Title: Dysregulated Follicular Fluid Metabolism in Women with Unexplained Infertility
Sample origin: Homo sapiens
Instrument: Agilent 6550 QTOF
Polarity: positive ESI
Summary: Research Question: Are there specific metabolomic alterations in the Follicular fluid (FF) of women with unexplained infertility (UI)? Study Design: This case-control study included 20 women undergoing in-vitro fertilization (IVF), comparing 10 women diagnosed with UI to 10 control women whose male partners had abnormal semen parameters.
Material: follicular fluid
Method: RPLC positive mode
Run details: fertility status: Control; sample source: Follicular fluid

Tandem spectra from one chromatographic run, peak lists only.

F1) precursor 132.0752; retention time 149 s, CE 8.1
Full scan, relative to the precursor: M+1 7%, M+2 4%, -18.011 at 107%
101.0156=30
105.0676=50
107.0464=27
113.9606=83
114.0146=37
117.0533=43
119.0331=58
132.0753=999

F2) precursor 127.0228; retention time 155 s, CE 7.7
102.0448=324
109.0716=135
110.0288=155
110.0946=310
112.0968=272
127.0237=999

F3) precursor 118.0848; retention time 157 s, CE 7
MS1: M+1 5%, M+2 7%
116.9046=8
117.0559=41
118.0846=999
118.1253=6

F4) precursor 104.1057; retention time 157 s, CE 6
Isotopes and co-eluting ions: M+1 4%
104.0661=60
104.1055=999
104.2650=14

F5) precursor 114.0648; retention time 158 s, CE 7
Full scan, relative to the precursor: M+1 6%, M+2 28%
113.9619=323
114.0647=999
114.0877=135
114.1255=46

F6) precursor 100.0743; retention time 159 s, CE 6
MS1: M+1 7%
100.0483=9
100.0743=999

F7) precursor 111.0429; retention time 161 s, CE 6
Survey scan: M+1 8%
110.0583=17
111.0425=999
111.0808=46

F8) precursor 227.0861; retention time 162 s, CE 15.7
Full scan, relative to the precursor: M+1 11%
107.0601=280
121.0263=542
123.0191=385
123.0795=999
132.8988=457
151.0735=356
153.0622=438
169.0767=297
193.0490=325
227.0836=870

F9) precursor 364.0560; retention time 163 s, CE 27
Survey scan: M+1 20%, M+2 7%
109.0143=455
122.0038=214
125.9614=210
149.0316=999
150.0348=366
214.0408=313
216.9347=343
227.8809=271
240.9347=304
269.9041=214

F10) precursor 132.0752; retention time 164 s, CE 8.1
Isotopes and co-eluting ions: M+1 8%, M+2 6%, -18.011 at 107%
103.0525=96
105.0667=42
112.9675=139
113.9636=126
132.0761=999

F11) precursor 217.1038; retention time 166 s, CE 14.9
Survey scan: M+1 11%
100.9317=20
114.9821=54
137.0577=38
142.1228=18
158.9690=19
176.9253=33
198.1097=17
199.0920=17
200.1598=16
217.1023=999

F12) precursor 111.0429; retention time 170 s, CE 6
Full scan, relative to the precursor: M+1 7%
110.0663=38
110.1019=42
111.0428=999
111.0798=70

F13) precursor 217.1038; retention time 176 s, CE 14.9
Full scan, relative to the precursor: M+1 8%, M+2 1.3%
100.1110=35
100.9632=6
113.0791=5
141.0468=27
155.0719=18
157.0746=11
167.0001=33
217.1024=999

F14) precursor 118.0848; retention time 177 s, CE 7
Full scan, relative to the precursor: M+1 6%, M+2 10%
117.0564=129
118.0631=828
118.0844=999
118.1201=49

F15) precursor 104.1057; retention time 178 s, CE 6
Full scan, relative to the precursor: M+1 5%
103.0518=82
103.0924=45
104.0482=8
104.1054=999

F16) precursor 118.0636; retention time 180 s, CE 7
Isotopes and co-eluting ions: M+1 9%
116.0523=6
118.0636=999

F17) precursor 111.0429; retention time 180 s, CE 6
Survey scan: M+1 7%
110.0544=11
110.0696=21
111.0426=999
111.0792=68
111.1165=10

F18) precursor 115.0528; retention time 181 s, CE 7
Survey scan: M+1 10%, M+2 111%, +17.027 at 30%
113.9617=24
114.0651=18
115.0529=999
115.0935=6

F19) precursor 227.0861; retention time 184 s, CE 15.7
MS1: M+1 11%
113.9760=293
116.1072=467
127.0228=662
129.9909=508
143.0702=528
146.0560=999
165.0683=293
170.0587=327
197.0004=297
227.0893=534

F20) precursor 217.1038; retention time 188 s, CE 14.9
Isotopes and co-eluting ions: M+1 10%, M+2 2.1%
108.9734=28
113.9739=29
114.9823=54
128.0178=24
138.9613=52
140.9582=22
158.9700=85
159.9689=56
199.8983=83
217.1003=999

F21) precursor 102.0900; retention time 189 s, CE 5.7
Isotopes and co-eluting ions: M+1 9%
102.0578=8
102.0900=999
102.1269=37

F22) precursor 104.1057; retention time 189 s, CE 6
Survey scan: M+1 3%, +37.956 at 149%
103.0559=19
103.0922=26
104.0443=35
104.1055=999
104.1371=6

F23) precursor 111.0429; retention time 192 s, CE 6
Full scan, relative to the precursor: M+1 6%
111.0427=999
111.0783=72

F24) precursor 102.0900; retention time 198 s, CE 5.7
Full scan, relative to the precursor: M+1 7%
101.9382=49
102.0438=35
102.0896=999

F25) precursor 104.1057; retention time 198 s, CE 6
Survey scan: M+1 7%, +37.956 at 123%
103.0515=44
104.0091=31
104.1057=999

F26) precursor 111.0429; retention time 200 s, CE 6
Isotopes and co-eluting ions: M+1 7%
111.0182=18
111.0428=999
111.0795=24

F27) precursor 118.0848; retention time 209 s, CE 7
117.0559=106
117.0669=48
117.1090=17
117.9478=14
117.9630=11
118.0633=999
118.0843=591
118.1177=7

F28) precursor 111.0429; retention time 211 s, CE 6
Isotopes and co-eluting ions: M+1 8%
110.0915=41
111.0425=999
111.0795=69

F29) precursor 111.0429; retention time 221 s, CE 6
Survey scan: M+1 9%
110.0579=55
110.0799=6
111.0428=999
111.0779=47
111.1201=8

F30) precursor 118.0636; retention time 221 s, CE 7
115.0499=11
118.0631=999

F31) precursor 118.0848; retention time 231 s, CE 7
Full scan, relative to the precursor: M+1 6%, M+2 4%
105.0702=7
118.0844=999

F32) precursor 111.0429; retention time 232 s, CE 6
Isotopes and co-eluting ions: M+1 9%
110.0357=8
110.0692=10
111.0425=999
111.0822=38

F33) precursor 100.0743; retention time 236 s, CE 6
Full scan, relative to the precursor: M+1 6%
100.0207=24
100.0740=999

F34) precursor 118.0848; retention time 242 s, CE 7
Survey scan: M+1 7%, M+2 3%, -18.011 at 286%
101.0156=16
118.0849=999

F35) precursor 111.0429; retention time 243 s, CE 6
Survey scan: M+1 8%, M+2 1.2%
111.0426=999
111.0794=71

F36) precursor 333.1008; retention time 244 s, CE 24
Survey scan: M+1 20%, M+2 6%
153.0535=23
188.0689=28
198.9295=61
216.9343=36
230.0433=418
231.0500=72
255.1106=36
257.9661=23
297.0695=26
333.1007=999

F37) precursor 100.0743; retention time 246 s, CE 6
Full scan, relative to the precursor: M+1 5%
100.0742=999
100.1145=6

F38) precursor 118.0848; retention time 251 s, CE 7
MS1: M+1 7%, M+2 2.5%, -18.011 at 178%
117.0527=10
118.0639=172
118.0845=999
118.1242=6

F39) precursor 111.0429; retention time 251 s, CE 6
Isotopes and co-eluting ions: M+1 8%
111.0426=999
111.0781=78
111.1348=8
111.2707=11

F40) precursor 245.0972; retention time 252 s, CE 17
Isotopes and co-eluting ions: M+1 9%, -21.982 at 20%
118.0629=91
143.0714=51
144.0781=179
146.0578=999
170.0571=74
188.0679=956
245.0971=515

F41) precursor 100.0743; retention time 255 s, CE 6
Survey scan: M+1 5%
100.0741=999

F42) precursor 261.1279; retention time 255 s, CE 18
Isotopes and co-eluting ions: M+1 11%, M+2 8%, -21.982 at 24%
107.0470=15
114.0698=15
131.0820=15
144.0647=14
146.0224=9
153.0877=10
165.1352=10
203.1071=12
227.1044=9
261.1277=999

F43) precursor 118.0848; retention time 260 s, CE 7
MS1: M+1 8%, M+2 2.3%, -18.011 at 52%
101.0167=30
118.0845=999

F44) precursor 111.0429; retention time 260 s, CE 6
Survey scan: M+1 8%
110.0690=33
111.0428=999
111.0790=125
111.1421=7

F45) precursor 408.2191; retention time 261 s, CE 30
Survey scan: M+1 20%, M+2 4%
107.0054=289
149.0054=217
155.0682=792
159.0625=325
164.9261=324
173.0790=999
174.0827=225
235.0510=705
235.1306=262
389.0973=430

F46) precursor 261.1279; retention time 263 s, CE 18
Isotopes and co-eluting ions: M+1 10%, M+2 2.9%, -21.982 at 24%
115.0196=48
116.0865=30
118.9556=13
144.9563=13
150.0649=44
156.9408=17
163.0742=10
167.0920=37
177.0876=21
261.1275=999

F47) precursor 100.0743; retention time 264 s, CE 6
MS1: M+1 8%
100.0503=26
100.0743=999

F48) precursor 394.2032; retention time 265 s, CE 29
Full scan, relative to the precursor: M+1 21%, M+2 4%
100.9903=271
101.0572=328
136.0729=277
149.0216=423
150.0235=293
151.1086=204
155.0677=564
173.0792=999
222.1096=173
376.8980=188

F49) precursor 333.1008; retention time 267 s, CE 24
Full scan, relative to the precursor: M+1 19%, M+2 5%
102.0896=29
130.0643=23
160.1170=16
202.0230=20
207.1072=17
216.9393=40
230.0440=367
231.0462=27
255.1118=17
333.1005=999

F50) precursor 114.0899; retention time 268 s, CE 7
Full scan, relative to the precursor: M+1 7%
113.0558=7
113.9611=15
114.0632=14
114.0897=999
114.1254=11

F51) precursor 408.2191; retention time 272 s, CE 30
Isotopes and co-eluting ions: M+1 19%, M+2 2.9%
101.0580=999
111.0420=243
129.0269=228
173.0789=312
217.1039=830
242.1579=84
374.0043=491

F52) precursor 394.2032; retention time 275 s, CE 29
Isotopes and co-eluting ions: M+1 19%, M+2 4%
121.0355=532
149.0201=282
150.0228=617
155.0679=734
156.0710=426
158.0880=288
173.0798=936
217.1034=999
243.1224=549
361.1987=363

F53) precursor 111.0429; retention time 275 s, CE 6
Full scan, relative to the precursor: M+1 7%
111.0428=999
111.0779=75

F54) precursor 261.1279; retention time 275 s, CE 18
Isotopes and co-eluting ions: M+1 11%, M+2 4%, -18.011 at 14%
111.0402=18
118.0632=28
124.1193=12
131.0819=16
138.0499=27
140.9583=13
160.0877=28
181.9872=19
199.9982=13
261.1277=999

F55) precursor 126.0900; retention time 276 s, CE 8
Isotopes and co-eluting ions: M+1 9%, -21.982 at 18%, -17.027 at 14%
109.0634=123
126.0897=999

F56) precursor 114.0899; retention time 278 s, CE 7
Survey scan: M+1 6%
114.0899=999
114.1508=10

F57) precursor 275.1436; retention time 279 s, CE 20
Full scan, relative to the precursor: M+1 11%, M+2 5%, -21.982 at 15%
105.0137=10
113.0595=10
158.1155=14
172.9566=8
175.0711=10
191.0665=10
191.1772=8
197.0940=13
219.1351=10
275.1430=999

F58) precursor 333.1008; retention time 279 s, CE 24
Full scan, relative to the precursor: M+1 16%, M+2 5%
113.0560=30
175.0551=30
176.0197=41
188.0665=29
205.0906=22
230.0433=455
231.0480=60
255.1032=28
259.0744=30
333.1001=999

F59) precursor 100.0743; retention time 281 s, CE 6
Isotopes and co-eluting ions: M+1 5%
100.0743=999
100.1102=26

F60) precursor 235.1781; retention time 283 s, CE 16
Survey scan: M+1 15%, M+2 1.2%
111.0137=111
118.9918=132
120.0406=100
149.0583=125
177.0505=23
194.0725=99
235.1770=999

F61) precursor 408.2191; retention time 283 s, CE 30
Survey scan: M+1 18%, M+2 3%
101.0578=595
111.0420=767
142.0478=316
173.0799=999
206.0563=556
219.0991=693
235.0513=188
334.1017=485
337.1163=221
390.8381=317

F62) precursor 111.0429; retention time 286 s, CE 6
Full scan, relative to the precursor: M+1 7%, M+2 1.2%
110.0681=54
111.0427=999
111.0786=189

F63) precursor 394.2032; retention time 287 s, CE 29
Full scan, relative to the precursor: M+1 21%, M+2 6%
113.0564=480
123.0776=470
125.9614=816
149.0211=429
155.0677=465
173.0778=999
183.1096=324
191.9387=538
217.1069=366
258.8953=578

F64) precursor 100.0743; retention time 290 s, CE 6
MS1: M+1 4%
100.0741=999
100.1110=26
100.2540=11

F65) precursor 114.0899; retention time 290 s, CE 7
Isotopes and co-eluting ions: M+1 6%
113.0376=53
113.9617=78
114.0622=14
114.0903=999
114.1322=9

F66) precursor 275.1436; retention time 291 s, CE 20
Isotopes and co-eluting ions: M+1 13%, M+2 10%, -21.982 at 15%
105.0310=20
116.0676=20
127.0306=21
131.0860=48
144.0566=23
158.1138=21
189.0870=19
211.1241=29
243.1182=35
275.1436=999

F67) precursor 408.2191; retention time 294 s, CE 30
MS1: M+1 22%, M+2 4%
105.0667=320
109.0615=298
111.0441=341
150.0266=378
155.0681=999
173.0794=696
191.0249=689
194.9162=319
199.0922=297
217.1035=583

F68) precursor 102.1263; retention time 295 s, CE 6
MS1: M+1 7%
101.0786=15
102.0368=18
102.0900=65
102.1259=999

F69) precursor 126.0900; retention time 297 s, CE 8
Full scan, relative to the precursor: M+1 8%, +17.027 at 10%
109.0272=12
126.0896=999

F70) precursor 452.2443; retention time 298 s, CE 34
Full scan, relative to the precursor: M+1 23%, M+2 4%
127.0700=475
155.0694=632
174.0802=999
193.0792=388
217.1074=402
223.0662=438
253.0500=301
277.0561=509
350.1972=612
432.1641=875

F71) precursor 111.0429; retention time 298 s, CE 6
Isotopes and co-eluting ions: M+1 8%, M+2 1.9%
110.0604=16
110.1018=11
111.0429=999
111.0774=91

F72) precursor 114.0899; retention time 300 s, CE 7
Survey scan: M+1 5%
113.1055=56
113.9614=48
114.0898=999

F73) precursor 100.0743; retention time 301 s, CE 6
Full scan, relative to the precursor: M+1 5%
100.0733=999
100.1110=28

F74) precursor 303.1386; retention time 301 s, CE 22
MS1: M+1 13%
102.0899=97
109.0621=25
123.1129=32
145.0142=15
168.0683=23
202.1010=17
235.1040=15
244.8751=14
261.0966=15
303.1383=999

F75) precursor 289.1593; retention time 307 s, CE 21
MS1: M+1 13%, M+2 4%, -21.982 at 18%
107.0437=48
107.0857=30
130.9747=44
141.0671=59
141.1103=24
148.0919=27
181.9684=23
213.1246=45
271.1653=31
289.1584=999

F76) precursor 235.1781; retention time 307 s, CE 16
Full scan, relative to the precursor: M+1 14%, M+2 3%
107.0829=156
111.0760=166
115.0498=178
119.0484=191
137.0924=151
148.9033=214
195.1363=387
207.1086=168
222.1044=258
235.1755=999

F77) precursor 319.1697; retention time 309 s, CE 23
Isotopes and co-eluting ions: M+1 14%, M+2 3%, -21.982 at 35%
102.0897=76
141.0165=17
171.1140=12
187.0119=36
187.0260=10
197.0531=9
215.0405=12
217.0898=12
246.1341=24
319.1696=999

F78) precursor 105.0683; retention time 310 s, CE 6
103.0526=39
105.0685=999

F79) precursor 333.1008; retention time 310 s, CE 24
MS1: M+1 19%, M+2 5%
115.0046=18
115.0560=22
124.1082=24
171.1140=22
198.9276=27
230.0436=379
231.0485=19
244.0572=19
315.0889=19
333.0998=999

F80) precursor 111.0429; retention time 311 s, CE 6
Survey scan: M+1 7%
100.9421=20
111.0429=999

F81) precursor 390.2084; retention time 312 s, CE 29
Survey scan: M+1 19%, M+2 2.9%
101.0226=263
102.0895=449
105.0678=999
106.0720=791
123.1126=142
155.0661=197
157.0810=79
169.0816=225

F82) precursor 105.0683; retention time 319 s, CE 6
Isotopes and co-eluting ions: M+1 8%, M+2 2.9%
103.0527=45
105.0679=999

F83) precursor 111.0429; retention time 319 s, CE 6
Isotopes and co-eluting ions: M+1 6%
110.0069=7
110.0581=118
110.1023=9
111.0428=999
111.0776=145

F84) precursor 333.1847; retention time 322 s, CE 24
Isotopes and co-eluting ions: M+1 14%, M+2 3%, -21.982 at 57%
142.1183=21
144.0983=50
200.9120=20
210.0308=27
216.9391=17
230.0432=333
231.0433=44
259.0799=28
317.0641=17
333.1848=999

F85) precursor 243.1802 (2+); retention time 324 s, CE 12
102.0899=999
103.0930=34
123.1152=401
124.1161=33
128.1047=55
135.0398=40
243.1804=320
302.1928=305
303.1965=62
424.3027=61

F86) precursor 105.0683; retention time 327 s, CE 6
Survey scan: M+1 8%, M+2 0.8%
103.0537=43
105.0677=999

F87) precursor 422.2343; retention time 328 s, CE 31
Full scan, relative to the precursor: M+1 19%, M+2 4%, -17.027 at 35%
105.0681=999
106.0706=229
113.0558=221
125.0601=287
150.0522=522
151.0696=187
187.0056=275
277.1434=174
363.1932=228
389.2083=799

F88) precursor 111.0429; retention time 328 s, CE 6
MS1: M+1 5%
110.0593=50
110.0739=21
111.0426=999
111.0765=32

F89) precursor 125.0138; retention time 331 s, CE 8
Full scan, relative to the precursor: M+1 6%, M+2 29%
109.0373=9
125.0135=999

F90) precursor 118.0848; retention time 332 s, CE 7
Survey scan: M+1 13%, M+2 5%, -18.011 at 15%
101.0156=25
118.0845=999

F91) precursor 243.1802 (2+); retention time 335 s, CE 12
102.0898=999
103.0935=59
122.0957=50
123.1150=309
135.0424=78
135.1157=52
147.0049=37
243.1795=246
302.1924=352
424.3000=74

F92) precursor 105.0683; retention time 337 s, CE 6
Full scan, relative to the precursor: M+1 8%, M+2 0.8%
103.0520=59
105.0681=999

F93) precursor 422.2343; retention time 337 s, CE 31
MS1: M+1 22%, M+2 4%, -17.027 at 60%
111.0398=102
119.0480=299
209.1254=179
275.1714=200
292.1965=313
293.1833=160
302.1805=272
376.2542=999
377.2585=441
378.2590=83

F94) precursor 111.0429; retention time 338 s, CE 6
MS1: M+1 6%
110.0580=107
111.0428=999
111.0793=101

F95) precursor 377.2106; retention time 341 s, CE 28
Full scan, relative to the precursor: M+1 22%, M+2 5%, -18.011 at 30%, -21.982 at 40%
126.0534=106
208.1413=108
209.1261=491
218.1251=171
275.1723=239
292.1983=600
293.1835=356
302.1827=999
303.1855=125
377.2105=273

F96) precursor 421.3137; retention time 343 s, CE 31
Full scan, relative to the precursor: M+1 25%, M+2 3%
209.1262=63
292.1978=86
293.1835=96
302.1826=193
303.1864=41
376.2554=999
377.2589=370

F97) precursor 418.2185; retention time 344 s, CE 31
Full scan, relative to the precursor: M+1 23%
105.0684=999
111.0414=46
113.0561=72
119.0470=80
121.0632=400
151.9011=43
177.0848=245
203.1021=49
345.1881=51
376.2577=44

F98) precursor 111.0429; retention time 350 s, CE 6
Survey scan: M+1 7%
110.0579=9
111.0427=999
111.0803=48

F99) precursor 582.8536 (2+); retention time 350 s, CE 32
302.1837=33
395.2291=999
395.7295=241
414.2017=32

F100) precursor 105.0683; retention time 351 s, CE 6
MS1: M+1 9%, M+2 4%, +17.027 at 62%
103.0558=43
105.0679=999
